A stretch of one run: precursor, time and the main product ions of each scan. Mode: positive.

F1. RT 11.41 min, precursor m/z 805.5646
183.1397 (216)
251.2353 (337)
353.2710 (256)
493.3905 (455)
494.3854 (238)
507.3670 (1000)
617.5040 (549)
618.5226 (252)
802.5873 (341)
803.5909 (627)

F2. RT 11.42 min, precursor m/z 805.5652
255.1153 (270)
279.2278 (553)
493.3873 (858)
494.3889 (496)
507.3661 (909)
617.5148 (1000)
618.5153 (309)
801.5899 (495)
802.5784 (620)
803.6019 (669)

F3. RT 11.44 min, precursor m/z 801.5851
285.0063 (108)
493.3888 (155)
511.3891 (103)
517.3600 (98)
613.4754 (101)
705.5056 (105)
797.5764 (155)
798.5853 (282)
799.6141 (346)
801.5830 (1000)

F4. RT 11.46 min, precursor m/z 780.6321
233.2269 (297)
279.2289 (313)
299.0595 (321)
467.3719 (1000)
507.3607 (589)
591.4976 (297)
592.4991 (249)
705.5037 (327)
727.4813 (321)
758.1891 (246)

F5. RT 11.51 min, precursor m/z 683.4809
386.3096 (156)
495.2586 (422)
551.3188 (280)
552.3259 (184)
563.5196 (206)
607.3919 (214)
608.3864 (254)
615.4970 (1000)
616.4997 (465)
617.4918 (155)

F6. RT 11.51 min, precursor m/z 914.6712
241.0951 (49)
291.0865 (66)
292.0877 (62)
311.1200 (46)
391.1583 (60)
433.0832 (50)
559.3788 (47)
859.6287 (49)
912.6544 (167)
914.6682 (1000)

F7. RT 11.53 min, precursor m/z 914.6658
222.0812 (65)
311.1069 (70)
357.0684 (116)
615.4929 (72)
857.6177 (74)
911.6837 (96)
912.2103 (64)
912.6505 (363)
912.7115 (74)
914.6646 (1000)

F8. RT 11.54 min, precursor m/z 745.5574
195.0018 (140)
279.0788 (94)
489.3342 (71)
550.4900 (106)
571.4658 (95)
606.5449 (70)
741.5030 (154)
742.5019 (124)
743.5085 (277)
745.5552 (1000)

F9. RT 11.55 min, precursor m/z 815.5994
293.0669 (67)
497.3874 (54)
519.3682 (54)
561.3818 (55)
662.5350 (60)
706.5087 (63)
811.6074 (146)
812.6122 (164)
813.6132 (172)
815.5980 (1000)

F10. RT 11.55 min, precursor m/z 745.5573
195.0033 (231)
550.4930 (135)
571.4681 (120)
600.5073 (182)
603.5313 (200)
741.5019 (192)
742.4952 (201)
743.5016 (263)
743.5444 (133)
745.5577 (1000)

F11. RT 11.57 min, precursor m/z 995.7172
341.0173 (237)
355.0674 (580)
356.0716 (102)
359.0288 (210)
371.1086 (103)
392.1651 (89)
429.0917 (224)
937.6575 (86)
993.6884 (125)
995.7127 (1000)

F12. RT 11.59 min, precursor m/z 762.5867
448.3415 (103)
453.2202 (228)
494.3498 (135)
579.3561 (265)
580.3660 (134)
606.4717 (192)
650.4532 (133)
705.4989 (1000)
706.5023 (288)
762.5882 (611)

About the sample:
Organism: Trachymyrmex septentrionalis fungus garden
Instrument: maXis
Extract: dichloromethane/methanol
Method: C18 reversed phase, ESI, maXis Q-TOF
Material: fungus garden
Title: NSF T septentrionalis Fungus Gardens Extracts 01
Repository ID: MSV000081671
